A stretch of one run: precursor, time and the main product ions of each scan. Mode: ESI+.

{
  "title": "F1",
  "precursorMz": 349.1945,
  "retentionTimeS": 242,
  "productMz": [349.195,347.182,155.106,333.200,195.136,135.079,183.097,177.129,261.102,165.089,219.111,170.121,196.090,143.106,293.203,315.187,161.133,202.102,212.083,331.127,347.300,110.069],
  "I": [1.00,0.16,0.12,0.12,0.09,0.09,0.09,0.07,0.07,0.07,0.07,0.07,0.07,0.06,0.06,0.06,0.06,0.06,0.06,0.06,0.06,0.06]
}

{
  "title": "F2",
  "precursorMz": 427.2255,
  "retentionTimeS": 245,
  "productMz": [427.230,395.279,377.260,425.246,295.187,425.163,258.104,261.106,359.254,341.147,413.219,125.093,208.130,211.169,341.254,109.101,189.117,191.074,197.063,121.067,143.104,175.073],
  "I": [1.00,0.13,0.11,0.09,0.08,0.07,0.06,0.06,0.06,0.05,0.05,0.05,0.05,0.05,0.05,0.05,0.05,0.05,0.05,0.05,0.05,0.05]
}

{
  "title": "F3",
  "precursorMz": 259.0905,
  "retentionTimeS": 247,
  "productMz": [259.094,164.078,106.039,185.150,107.087,133.035,167.070,236.080,105.036,173.135,229.992,178.090,252.125,216.060,223.133,238.190,95.082,97.058,199.168,207.134,257.118,257.245],
  "I": [1.00,0.10,0.08,0.07,0.04,0.04,0.04,0.04,0.04,0.04,0.04,0.04,0.04,0.04,0.04,0.04,0.03,0.03,0.03,0.03,0.03,0.03]
}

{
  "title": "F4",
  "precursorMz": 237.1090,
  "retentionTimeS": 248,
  "productMz": [163.073,105.033,237.105,219.172,112.085,131.049,146.059,195.131,179.144,221.092,144.088,145.065,160.048,175.076,229.064,109.029,157.103,161.132,175.150,202.091,127.112,133.055],
  "I": [1.00,0.69,0.11,0.07,0.07,0.07,0.07,0.07,0.07,0.07,0.06,0.06,0.06,0.06,0.06,0.06,0.06,0.06,0.06,0.06,0.06,0.06]
}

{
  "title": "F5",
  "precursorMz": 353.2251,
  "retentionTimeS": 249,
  "productMz": [351.211,224.138,351.182,205.155,203.078,351.129,255.139,123.041,275.157,303.160,315.187,184.072,321.166,333.202,211.068,247.096,312.020,119.086,197.077,274.196,335.213,123.081],
  "I": [1.00,0.40,0.33,0.30,0.25,0.24,0.23,0.22,0.22,0.22,0.22,0.21,0.21,0.21,0.20,0.20,0.20,0.19,0.19,0.19,0.19,0.18]
}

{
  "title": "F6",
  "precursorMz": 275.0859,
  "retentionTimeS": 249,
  "productMz": [275.088,231.122,137.068,97.060,203.112,225.092,199.137,206.038,240.164,143.002,163.145,245.112,165.087,230.167,103.075,163.072,200.106,111.050,118.069,121.102,221.154,237.215],
  "I": [1.00,0.08,0.07,0.07,0.07,0.07,0.06,0.06,0.06,0.06,0.06,0.06,0.06,0.06,0.06,0.06,0.06,0.05,0.05,0.05,0.05,0.05]
}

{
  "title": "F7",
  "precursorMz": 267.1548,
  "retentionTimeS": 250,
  "productMz": [267.156,265.144,161.098,149.129,248.134,138.137,99.081,239.126,207.130,99.044,208.100,189.165,195.105,102.045,204.088,105.031,248.179,251.109,265.105,158.069,159.118,186.071],
  "I": [1.00,0.12,0.12,0.12,0.11,0.10,0.10,0.10,0.09,0.09,0.09,0.08,0.08,0.08,0.08,0.08,0.08,0.08,0.08,0.07,0.07,0.07]
}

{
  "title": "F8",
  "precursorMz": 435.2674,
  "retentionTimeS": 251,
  "productMz": [435.270,433.231,207.139,398.216,433.259,267.099,396.693,105.075,179.105,223.129,165.054,201.111,211.129,257.153,285.158,97.068,145.104,153.031,153.093,185.099,187.076,203.143],
  "I": [1.00,0.20,0.14,0.12,0.10,0.09,0.08,0.08,0.08,0.08,0.08,0.08,0.08,0.08,0.08,0.07,0.07,0.07,0.07,0.07,0.07,0.07]
}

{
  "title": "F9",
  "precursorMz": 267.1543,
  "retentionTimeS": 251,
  "productMz": [267.156,265.147,107.086,167.145,231.140,221.080,109.026,265.182,153.090,123.046,174.083,209.040,105.069,106.076,109.097,227.116,151.079,165.082,99.042,111.079,130.077,143.042],
  "I": [1.00,0.22,0.12,0.12,0.11,0.11,0.11,0.10,0.09,0.09,0.08,0.08,0.08,0.08,0.08,0.08,0.08,0.08,0.07,0.07,0.07,0.07]
}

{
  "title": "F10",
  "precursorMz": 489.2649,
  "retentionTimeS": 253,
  "productMz": [227.126,283.152,471.259,265.141,435.233,301.163,472.260,191.105,284.152,228.129,455.243,245.136,453.246,436.225,135.116,153.089,107.088,117.069,157.099,355.177,171.103,454.252],
  "I": [1.00,0.93,0.86,0.61,0.36,0.35,0.33,0.25,0.24,0.20,0.19,0.18,0.17,0.17,0.16,0.16,0.14,0.13,0.13,0.12,0.11,0.11]
}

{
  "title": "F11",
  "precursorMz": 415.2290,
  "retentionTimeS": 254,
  "productMz": [415.231,227.127,397.220,171.101,189.109,259.095,228.128,261.108,163.072,107.084,125.095,263.128,363.251,361.237,159.118,172.109,245.133,381.229,260.092,399.234,302.077,331.135],
  "I": [1.00,0.21,0.15,0.12,0.10,0.09,0.05,0.03,0.03,0.03,0.03,0.03,0.03,0.03,0.02,0.02,0.02,0.02,0.02,0.02,0.02,0.02]
}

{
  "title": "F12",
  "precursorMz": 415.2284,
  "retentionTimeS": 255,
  "productMz": [415.232,261.109,397.217,125.096,189.112,361.233,227.126,211.129,378.271,262.109,259.091,263.127,213.114,340.193,181.116,209.116,238.030,340.681,123.080,311.167,413.182,165.089],
  "I": [1.00,0.65,0.26,0.21,0.21,0.19,0.16,0.14,0.14,0.14,0.13,0.12,0.11,0.11,0.10,0.10,0.10,0.10,0.10,0.10,0.10,0.09]
}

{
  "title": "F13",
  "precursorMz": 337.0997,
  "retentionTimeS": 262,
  "productMz": [337.103,335.180,261.182,335.146,145.058,239.068,299.192,127.076,151.111,277.107,125.094,149.092,229.124,242.099,295.021,322.173,181.015,259.124,284.101,117.064,119.084,167.106],
  "I": [1.00,0.11,0.05,0.05,0.04,0.04,0.04,0.04,0.04,0.04,0.04,0.04,0.04,0.04,0.04,0.04,0.03,0.03,0.03,0.03,0.03,0.03]
}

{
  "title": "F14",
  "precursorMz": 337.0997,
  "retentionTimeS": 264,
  "productMz": [337.103,335.182,225.106,235.131,151.076,144.111,225.044,294.192,223.086,306.182,201.162,241.153,271.238,290.761,133.102,139.070,153.095,230.085,251.137,260.101,335.264,166.998],
  "I": [1.00,0.08,0.07,0.06,0.06,0.04,0.04,0.04,0.04,0.04,0.04,0.04,0.04,0.04,0.04,0.04,0.04,0.04,0.04,0.04,0.04,0.04]
}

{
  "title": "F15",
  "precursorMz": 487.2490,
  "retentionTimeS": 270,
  "productMz": [469.241,227.127,245.136,365.199,470.246,299.147,451.229,97.099,261.109,300.146,471.247,125.093,145.070,246.145,153.093,189.115,228.129,277.140,487.249,277.210,131.079,121.101],
  "I": [1.00,0.60,0.50,0.40,0.25,0.25,0.22,0.17,0.16,0.13,0.13,0.12,0.11,0.10,0.10,0.10,0.09,0.09,0.09,0.08,0.08,0.07]
}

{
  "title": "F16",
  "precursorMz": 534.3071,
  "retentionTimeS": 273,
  "productMz": [409.223,147.047,191.072,534.309,410.228,145.065,367.175,333.205,515.280,169.122,323.151,497.311,531.289,359.202,227.130,310.151,412.225,209.089,501.325,245.136,491.331,233.120],
  "I": [1.00,0.51,0.50,0.40,0.25,0.22,0.19,0.16,0.16,0.16,0.15,0.15,0.15,0.14,0.14,0.13,0.13,0.12,0.12,0.12,0.12,0.11]
}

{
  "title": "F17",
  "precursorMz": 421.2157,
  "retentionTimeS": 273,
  "productMz": [421.219,419.236,233.112,385.255,419.270,211.094,386.249,261.109,255.177,301.162,279.124,305.136,225.148,239.145,400.231,263.149,95.088,243.156,361.187,380.166,387.250,419.189],
  "I": [1.00,0.50,0.28,0.26,0.17,0.12,0.11,0.11,0.10,0.10,0.10,0.09,0.09,0.09,0.09,0.08,0.08,0.08,0.08,0.08,0.08,0.08]
}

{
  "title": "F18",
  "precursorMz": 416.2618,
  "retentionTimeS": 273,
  "productMz": [211.131,399.237,245.137,229.143,227.127,400.232,212.136,379.246,191.150,261.109,379.197,383.255,133.100,255.153,193.118,381.223,217.141,413.250,191.111,157.093,91.051,129.077],
  "I": [1.00,0.45,0.41,0.27,0.27,0.25,0.19,0.17,0.14,0.13,0.13,0.12,0.12,0.12,0.11,0.11,0.10,0.09,0.08,0.08,0.08,0.08]
}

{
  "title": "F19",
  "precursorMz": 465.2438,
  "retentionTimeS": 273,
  "productMz": [465.246,463.222,429.240,201.131,151.040,433.246,149.020,307.203,463.299,241.141,376.160,251.144,252.147,431.231,183.035,259.044,153.090,157.123,193.081,289.113,109.064,161.053],
  "I": [1.00,0.17,0.15,0.14,0.14,0.14,0.13,0.12,0.12,0.11,0.10,0.10,0.10,0.10,0.09,0.09,0.09,0.09,0.09,0.09,0.08,0.08]
}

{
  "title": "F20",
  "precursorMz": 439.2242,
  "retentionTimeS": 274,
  "productMz": [439.229,437.277,437.246,437.205,181.082,235.135,279.153,421.210,436.287,109.067,223.135,95.078,226.099,213.150,414.181,163.077,188.116,389.288,437.091,110.102,223.169,247.146],
  "I": [1.00,0.13,0.13,0.09,0.08,0.08,0.07,0.06,0.06,0.05,0.05,0.05,0.05,0.05,0.05,0.05,0.05,0.05,0.05,0.05,0.05,0.05]
}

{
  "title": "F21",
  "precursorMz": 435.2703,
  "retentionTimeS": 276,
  "productMz": [435.271,227.126,399.237,245.137,400.240,433.254,229.141,433.217,239.166,303.156,228.130,417.253,401.237,375.212,335.179,246.141,433.036,135.114,258.094,312.234,377.229,259.129],
  "I": [1.00,0.52,0.44,0.19,0.19,0.18,0.15,0.07,0.06,0.06,0.05,0.05,0.05,0.05,0.05,0.04,0.04,0.04,0.04,0.04,0.04,0.04]
}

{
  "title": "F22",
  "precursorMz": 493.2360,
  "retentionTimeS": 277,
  "productMz": [493.237,105.034,491.298,123.079,229.133,119.083,335.213,491.261,206.122,307.150,323.137,228.132,249.108,378.164,475.283,477.328,483.187,143.085,201.128,149.060,399.248,457.285],
  "I": [1.00,0.15,0.13,0.12,0.12,0.10,0.10,0.10,0.08,0.08,0.08,0.08,0.08,0.08,0.08,0.08,0.08,0.08,0.08,0.08,0.08,0.08]
}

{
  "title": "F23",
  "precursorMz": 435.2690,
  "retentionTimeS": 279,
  "productMz": [435.269,399.237,433.259,227.126,229.139,400.238,245.138,415.233,228.130,432.259,230.150,293.208,183.011,213.075,125.098,155.086,331.142,91.053,209.106,367.165,99.048,145.094],
  "I": [1.00,0.62,0.32,0.27,0.16,0.13,0.10,0.09,0.09,0.08,0.08,0.07,0.06,0.06,0.06,0.06,0.06,0.06,0.06,0.06,0.05,0.05]
}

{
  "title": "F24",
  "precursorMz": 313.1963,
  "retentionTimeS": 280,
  "productMz": [149.059,105.033,275.198,189.112,295.184,97.100,275.165,125.097,277.185,150.066,171.097,247.208,128.062,117.062,163.112,236.141,211.167,295.225,95.050,139.111,174.093,183.127],
  "I": [1.00,0.33,0.21,0.16,0.13,0.12,0.12,0.11,0.10,0.09,0.09,0.09,0.08,0.08,0.08,0.08,0.07,0.07,0.07,0.07,0.07,0.07]
}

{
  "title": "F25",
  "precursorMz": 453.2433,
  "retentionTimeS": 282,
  "productMz": [453.245,227.125,451.227,119.086,451.262,367.260,109.099,149.056,417.270,133.101,177.131,265.145,182.116,209.117,277.176,141.129,373.203,151.113,181.123,189.162,217.808,233.084],
  "I": [1.00,0.18,0.13,0.09,0.06,0.06,0.06,0.06,0.06,0.05,0.05,0.05,0.05,0.05,0.05,0.05,0.05,0.05,0.05,0.05,0.05,0.05]
}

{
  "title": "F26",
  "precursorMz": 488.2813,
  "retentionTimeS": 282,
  "productMz": [453.248,227.127,245.137,454.253,283.151,125.093,228.131,453.331,107.082,209.116,105.072,145.103,455.250,317.210,486.349,191.141,347.182,135.115,251.203,101.099,307.251,239.119],
  "I": [1.00,0.87,0.27,0.23,0.19,0.15,0.14,0.13,0.12,0.11,0.11,0.09,0.08,0.08,0.07,0.07,0.07,0.06,0.06,0.05,0.05,0.05]
}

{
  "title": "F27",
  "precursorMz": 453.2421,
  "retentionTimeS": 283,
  "productMz": [453.245,227.126,261.112,451.233,121.102,451.266,209.114,235.070,401.253,320.131,433.251,165.092,393.189,415.238,105.032,117.071,312.111,339.863,450.253,437.250,121.060,221.115],
  "I": [1.00,0.17,0.15,0.11,0.11,0.10,0.10,0.09,0.09,0.08,0.07,0.07,0.07,0.07,0.06,0.06,0.06,0.06,0.06,0.06,0.06,0.06]
}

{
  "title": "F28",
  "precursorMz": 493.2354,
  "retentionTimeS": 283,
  "productMz": [493.238,123.079,167.099,491.298,439.293,455.261,161.101,435.277,157.106,228.126,244.171,271.159,277.111,328.137,370.177,139.080,201.136,183.137,353.175,423.258,462.299,109.063],
  "I": [1.00,0.17,0.16,0.15,0.14,0.12,0.11,0.11,0.11,0.11,0.10,0.10,0.10,0.10,0.10,0.10,0.10,0.09,0.09,0.09,0.09,0.09]
}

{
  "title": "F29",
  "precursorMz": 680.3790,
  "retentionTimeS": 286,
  "productMz": [365.134,337.104,366.137,677.375,227.127,367.135,368.179,663.362,249.140,338.107,475.249,114.059,179.104,214.132,307.150,297.245,403.272,416.226,208.107,143.086,367.212,627.340],
  "I": [1.00,0.26,0.23,0.11,0.10,0.10,0.09,0.07,0.07,0.07,0.07,0.07,0.07,0.06,0.06,0.05,0.05,0.05,0.05,0.05,0.05,0.05]
}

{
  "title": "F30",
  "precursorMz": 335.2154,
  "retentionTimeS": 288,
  "productMz": [335.219,149.059,150.063,333.198,151.072,105.031,183.138,261.214,248.069,297.153,193.062,132.101,188.051,199.069,212.141,254.064,240.173,127.110,135.021,159.121,320.146,171.061],
  "I": [1.00,0.20,0.12,0.07,0.05,0.04,0.04,0.03,0.03,0.03,0.03,0.03,0.03,0.03,0.03,0.03,0.03,0.03,0.03,0.03,0.03,0.03]
}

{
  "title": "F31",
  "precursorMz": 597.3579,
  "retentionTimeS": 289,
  "productMz": [597.362,595.346,289.295,288.290,195.134,163.073,105.031,235.079,227.127,595.267,337.100,577.335,581.337,123.123,343.148,379.232,369.233,403.247,245.129,360.227,411.241,583.371],
  "I": [1.00,0.73,0.56,0.50,0.41,0.36,0.34,0.33,0.32,0.32,0.30,0.28,0.28,0.27,0.27,0.27,0.26,0.25,0.24,0.24,0.24,0.24]
}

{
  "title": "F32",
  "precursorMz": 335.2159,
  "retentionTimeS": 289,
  "productMz": [335.219,333.204,149.058,333.163,105.067,150.060,317.208,184.132,268.110,216.124,319.191,196.068,221.110,249.062,301.204,106.040,212.072,283.224,97.099,183.135,195.179,219.177],
  "I": [1.00,0.14,0.07,0.07,0.06,0.06,0.05,0.05,0.05,0.04,0.04,0.04,0.04,0.04,0.04,0.04,0.04,0.04,0.04,0.04,0.04,0.04]
}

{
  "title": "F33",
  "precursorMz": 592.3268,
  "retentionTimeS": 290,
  "productMz": [227.124,557.296,245.137,387.202,401.217,213.114,539.283,415.230,369.190,540.289,399.236,558.298,383.204,133.106,125.095,539.354,139.074,417.243,370.198,573.363,388.203,559.297],
  "I": [1.00,0.86,0.51,0.51,0.42,0.40,0.37,0.28,0.27,0.26,0.24,0.23,0.22,0.21,0.19,0.19,0.17,0.17,0.17,0.16,0.16,0.16]
}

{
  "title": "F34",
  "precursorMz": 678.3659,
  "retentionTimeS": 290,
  "productMz": [365.134,337.105,335.218,366.141,338.104,336.221,351.214,105.030,678.368,111.079,352.208,183.137,625.368,343.154,444.170,657.303,643.359,675.414,163.076,519.330,624.713,107.051],
  "I": [1.00,0.38,0.31,0.19,0.15,0.13,0.13,0.11,0.10,0.10,0.10,0.09,0.09,0.09,0.09,0.09,0.08,0.08,0.08,0.08,0.08,0.07]
}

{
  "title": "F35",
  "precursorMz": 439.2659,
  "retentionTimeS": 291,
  "productMz": [439.267,227.128,437.258,422.256,403.245,362.195,419.263,125.058,301.211,228.140,271.114,97.026,172.113,247.136,423.280,213.117,379.201,109.101,141.089,180.115,185.112,189.111],
  "I": [1.00,0.19,0.13,0.13,0.12,0.12,0.12,0.11,0.11,0.10,0.10,0.10,0.10,0.10,0.10,0.09,0.09,0.09,0.09,0.09,0.09,0.09]
}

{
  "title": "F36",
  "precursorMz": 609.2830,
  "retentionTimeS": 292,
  "productMz": [609.289,123.081,421.199,587.330,607.339,267.157,571.302,119.088,365.137,250.269,277.214,213.107,283.087,565.200,570.303,231.139,260.169,369.186,374.227,281.177,95.086,127.036],
  "I": [1.00,0.17,0.11,0.10,0.10,0.10,0.09,0.09,0.09,0.08,0.08,0.08,0.08,0.08,0.08,0.07,0.07,0.07,0.07,0.07,0.07,0.07]
}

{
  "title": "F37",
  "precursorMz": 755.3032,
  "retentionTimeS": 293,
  "productMz": [755.305,753.367,91.053,127.074,173.093,195.118,315.160,193.097,752.442,455.203,695.307,117.069,753.436,109.070,147.082,327.149,379.895,417.242,122.038,168.093,311.213,385.210],
  "I": [1.00,0.21,0.18,0.16,0.16,0.16,0.15,0.14,0.14,0.13,0.13,0.12,0.12,0.12,0.12,0.12,0.12,0.12,0.11,0.11,0.11,0.11]
}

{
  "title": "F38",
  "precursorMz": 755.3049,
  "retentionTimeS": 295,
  "productMz": [755.312,157.098,135.076,271.163,105.032,195.120,191.083,171.110,753.395,220.126,253.164,120.095,304.997,349.236,379.197,447.296,753.441,701.424,370.655,395.183,146.068,203.047],
  "I": [1.00,0.17,0.16,0.15,0.15,0.14,0.13,0.12,0.12,0.12,0.11,0.11,0.11,0.11,0.10,0.10,0.10,0.10,0.10,0.10,0.09,0.09]
}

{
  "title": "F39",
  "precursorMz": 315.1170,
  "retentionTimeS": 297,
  "productMz": [149.059,105.033,298.276,106.039,150.060,159.068,109.103,299.206,141.127,122.062,135.118,171.069,186.057,247.074,191.177,308.169,107.080,147.115,159.121,170.087,225.187,242.099],
  "I": [1.00,0.27,0.17,0.16,0.12,0.09,0.09,0.09,0.08,0.08,0.08,0.08,0.08,0.08,0.08,0.08,0.07,0.07,0.07,0.07,0.07,0.07]
}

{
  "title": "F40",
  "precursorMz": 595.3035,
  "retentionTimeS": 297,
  "productMz": [595.308,593.321,337.100,279.158,124.080,369.236,557.319,267.166,183.103,299.151,579.315,535.428,539.352,209.076,562.323,135.080,287.152,592.367,215.014,351.206,391.184,127.074],
  "I": [1.00,0.27,0.12,0.11,0.08,0.07,0.07,0.07,0.06,0.06,0.06,0.06,0.06,0.05,0.05,0.05,0.05,0.05,0.05,0.05,0.05,0.05]
}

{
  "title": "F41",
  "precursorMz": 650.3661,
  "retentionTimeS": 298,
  "productMz": [337.101,445.245,109.101,615.347,633.348,227.127,228.126,338.106,125.096,399.235,427.232,596.347,595.338,307.090,569.334,143.084,647.408,650.363,143.101,365.131,184.078,397.215],
  "I": [1.00,0.28,0.23,0.22,0.22,0.19,0.18,0.14,0.14,0.13,0.13,0.13,0.12,0.11,0.11,0.11,0.11,0.10,0.10,0.10,0.09,0.09]
}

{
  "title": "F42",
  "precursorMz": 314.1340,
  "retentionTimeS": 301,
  "productMz": [149.058,105.033,314.132,150.063,297.205,295.231,121.102,151.068,141.089,179.104,179.001,276.175,299.257,145.104,231.145,133.103,149.119,277.216,123.079,169.124,259.178,312.160],
  "I": [1.00,0.37,0.21,0.13,0.11,0.10,0.10,0.08,0.07,0.07,0.07,0.07,0.07,0.06,0.06,0.06,0.06,0.06,0.06,0.06,0.06,0.06]
}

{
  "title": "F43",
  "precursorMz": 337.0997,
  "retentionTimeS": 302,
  "productMz": [337.104,335.216,319.232,299.206,151.073,303.200,91.053,291.152,300.239,293.198,117.092,147.113,173.130,191.108,111.077,153.053,191.070,236.053,243.056,243.143,292.072,303.238],
  "I": [1.00,0.08,0.07,0.07,0.05,0.05,0.04,0.04,0.04,0.04,0.04,0.04,0.04,0.04,0.04,0.04,0.04,0.04,0.04,0.04,0.04,0.04]
}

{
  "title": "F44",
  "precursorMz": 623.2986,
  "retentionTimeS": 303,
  "productMz": [623.304,227.126,621.307,621.405,209.070,620.354,621.266,123.080,437.219,337.103,107.080,621.351,337.215,316.220,606.360,211.141,503.705,610.322,93.069,126.096,145.097,254.203],
  "I": [1.00,0.13,0.08,0.07,0.06,0.06,0.05,0.04,0.04,0.04,0.03,0.03,0.03,0.03,0.03,0.03,0.03,0.03,0.03,0.03,0.03,0.03]
}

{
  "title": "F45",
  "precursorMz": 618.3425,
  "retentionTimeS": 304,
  "productMz": [583.314,413.219,227.127,584.318,585.319,415.231,337.104,335.215,414.211,139.075,598.331,123.079,397.224,411.229,125.095,195.139,398.223,615.395,153.091,173.140,307.098,317.198],
  "I": [1.00,0.35,0.32,0.25,0.20,0.18,0.14,0.13,0.12,0.12,0.12,0.10,0.10,0.10,0.09,0.08,0.08,0.08,0.08,0.08,0.08,0.08]
}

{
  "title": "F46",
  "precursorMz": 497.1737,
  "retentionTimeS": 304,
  "productMz": [497.177,261.111,337.099,99.045,465.290,253.141,465.258,463.308,184.094,395.272,495.299,494.754,123.048,133.100,209.106,264.247,364.249,119.090,105.032,137.059,145.109,231.178],
  "I": [1.00,0.19,0.14,0.12,0.09,0.09,0.08,0.08,0.07,0.07,0.07,0.07,0.07,0.07,0.06,0.06,0.06,0.06,0.06,0.06,0.06,0.06]
}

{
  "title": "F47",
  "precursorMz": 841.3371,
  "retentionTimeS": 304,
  "productMz": [841.348,194.097,421.201,184.073,227.117,646.850,142.085,339.194,95.047,251.087,702.346,301.151,608.849,611.311,622.975,658.925,803.387,185.112,460.225,503.310,723.433,298.168],
  "I": [1.00,0.15,0.14,0.13,0.13,0.12,0.11,0.11,0.10,0.10,0.10,0.09,0.09,0.09,0.09,0.09,0.09,0.09,0.09,0.09,0.09,0.09]
}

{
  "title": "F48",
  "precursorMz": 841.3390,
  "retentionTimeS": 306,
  "productMz": [841.342,149.094,245.140,117.068,541.242,403.249,157.097,177.075,477.066,223.133,385.237,292.187,648.311,213.121,235.149,356.222,98.105,191.103,234.793,603.645,617.859,145.063],
  "I": [1.00,0.14,0.13,0.12,0.10,0.09,0.09,0.09,0.09,0.09,0.09,0.08,0.08,0.08,0.08,0.08,0.08,0.08,0.08,0.08,0.08,0.07]
}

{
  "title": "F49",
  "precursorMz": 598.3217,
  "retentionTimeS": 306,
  "productMz": [598.326,595.346,596.343,163.074,239.124,123.081,125.096,157.068,565.294,229.130,333.209,409.211,395.207,283.123,343.151,579.345,337.109,379.238,415.230,365.132,227.131,149.063],
  "I": [1.00,0.33,0.31,0.13,0.12,0.11,0.10,0.10,0.10,0.09,0.09,0.09,0.09,0.08,0.08,0.08,0.08,0.07,0.07,0.07,0.07,0.06]
}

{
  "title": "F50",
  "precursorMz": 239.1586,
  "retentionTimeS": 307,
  "productMz": [163.074,105.033,239.159,164.079,165.084,135.136,166.136,114.053,131.081,171.082,220.067,223.140,183.075,219.213,95.049,181.128,219.139,142.057,135.113,160.995,188.154,123.050],
  "I": [1.00,0.46,0.31,0.14,0.09,0.09,0.08,0.08,0.08,0.08,0.07,0.07,0.07,0.07,0.07,0.07,0.07,0.06,0.06,0.06,0.06,0.06]
}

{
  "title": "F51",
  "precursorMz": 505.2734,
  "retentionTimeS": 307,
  "productMz": [505.275,503.297,317.169,467.279,470.325,95.055,267.157,193.117,350.218,502.336,257.076,155.079,319.180,453.307,397.215,118.090,123.085,416.710,195.120,319.225,363.217,487.260],
  "I": [1.00,0.22,0.21,0.15,0.14,0.13,0.13,0.13,0.13,0.12,0.11,0.10,0.10,0.10,0.10,0.10,0.10,0.10,0.09,0.09,0.09,0.09]
}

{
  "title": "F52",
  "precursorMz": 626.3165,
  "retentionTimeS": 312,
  "productMz": [626.323,337.101,227.131,337.154,607.358,125.095,161.093,98.103,157.101,165.092,119.085,588.342,231.079,359.180,365.240,341.169,233.084,467.269,472.656,149.062,451.247,452.339],
  "I": [1.00,0.14,0.14,0.11,0.11,0.10,0.10,0.09,0.09,0.09,0.09,0.08,0.08,0.07,0.07,0.07,0.07,0.07,0.07,0.06,0.06,0.06]
}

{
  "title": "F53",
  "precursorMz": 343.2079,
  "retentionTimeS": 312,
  "productMz": [163.073,105.032,164.077,325.195,106.034,321.144,227.127,156.103,336.186,151.116,309.230,326.204,121.060,343.211,163.112,263.072,291.191,164.117,200.131,212.135,253.104,109.103],
  "I": [1.00,0.62,0.16,0.13,0.10,0.09,0.08,0.06,0.06,0.06,0.06,0.06,0.05,0.05,0.05,0.05,0.05,0.05,0.05,0.05,0.05,0.05]
}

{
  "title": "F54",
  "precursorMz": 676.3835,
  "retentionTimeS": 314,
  "productMz": [365.134,227.124,337.103,453.246,641.347,676.389,228.129,623.346,415.231,125.093,366.136,624.336,149.058,471.251,153.128,245.138,337.231,105.034,333.200,154.134,338.106,397.227],
  "I": [1.00,0.61,0.59,0.43,0.43,0.40,0.31,0.30,0.23,0.20,0.19,0.19,0.18,0.18,0.18,0.18,0.17,0.16,0.16,0.15,0.15,0.15]
}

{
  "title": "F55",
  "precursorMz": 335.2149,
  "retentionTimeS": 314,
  "productMz": [335.218,149.058,150.062,125.095,117.090,191.112,247.158,254.136,151.068,301.197,130.072,211.065,333.202,199.080,199.824,243.198,298.133,107.084,177.163,183.073,191.069,293.170],
  "I": [1.00,0.46,0.19,0.16,0.14,0.14,0.14,0.14,0.14,0.13,0.13,0.13,0.13,0.12,0.12,0.12,0.12,0.11,0.11,0.11,0.11,0.11]
}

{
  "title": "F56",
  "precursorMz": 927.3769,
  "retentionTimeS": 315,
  "productMz": [927.381,628.280,305.185,351.178,131.086,187.112,117.071,261.054,401.263,923.456,321.199,247.140,892.559,227.058,306.189,418.204,175.112,204.099,367.214,378.249,479.269,527.297],
  "I": [1.00,0.17,0.13,0.12,0.10,0.10,0.10,0.10,0.10,0.10,0.10,0.09,0.09,0.09,0.09,0.09,0.09,0.09,0.09,0.09,0.09,0.09]
}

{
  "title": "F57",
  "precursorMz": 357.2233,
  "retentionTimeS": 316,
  "productMz": [163.074,105.033,277.217,157.081,179.071,111.081,167.147,144.977,195.151,151.070,175.103,183.105,190.013,277.191,155.101,161.144,167.067,297.170,108.088,272.166,317.164,158.082],
  "I": [1.00,0.43,0.12,0.11,0.09,0.08,0.08,0.07,0.07,0.07,0.07,0.07,0.07,0.07,0.07,0.07,0.07,0.07,0.06,0.06,0.06,0.06]
}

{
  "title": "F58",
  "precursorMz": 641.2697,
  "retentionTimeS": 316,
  "productMz": [641.277,639.326,145.099,335.219,639.372,638.322,170.119,227.127,329.174,143.082,107.084,129.068,639.293,607.381,521.219,199.144,295.222,309.168,133.101,137.136,290.196,304.123],
  "I": [1.00,0.19,0.18,0.18,0.16,0.15,0.14,0.13,0.13,0.12,0.12,0.12,0.12,0.11,0.10,0.10,0.10,0.10,0.09,0.09,0.09,0.09]
}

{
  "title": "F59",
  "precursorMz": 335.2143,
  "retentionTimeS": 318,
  "productMz": [335.217,149.057,333.165,151.062,150.064,277.181,333.206,133.009,177.158,211.089,220.138,144.095,286.092,216.092,255.120,151.106,245.140,276.218,291.172,239.129,269.114,274.167],
  "I": [1.00,0.19,0.17,0.17,0.16,0.12,0.12,0.11,0.11,0.11,0.11,0.10,0.10,0.10,0.10,0.10,0.10,0.10,0.10,0.09,0.09,0.09]
}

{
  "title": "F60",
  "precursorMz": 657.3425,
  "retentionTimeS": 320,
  "productMz": [469.242,227.126,639.338,415.231,397.218,451.229,621.323,640.335,470.246,398.225,622.329,171.104,245.137,125.097,161.093,107.086,228.128,125.056,119.084,416.235,417.243,655.348],
  "I": [1.00,0.97,0.81,0.63,0.61,0.37,0.37,0.23,0.23,0.19,0.19,0.17,0.14,0.12,0.11,0.10,0.10,0.10,0.09,0.09,0.09,0.08]
}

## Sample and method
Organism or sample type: Homo sapiens
MS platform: maXis
Material: skin swab
Dataset: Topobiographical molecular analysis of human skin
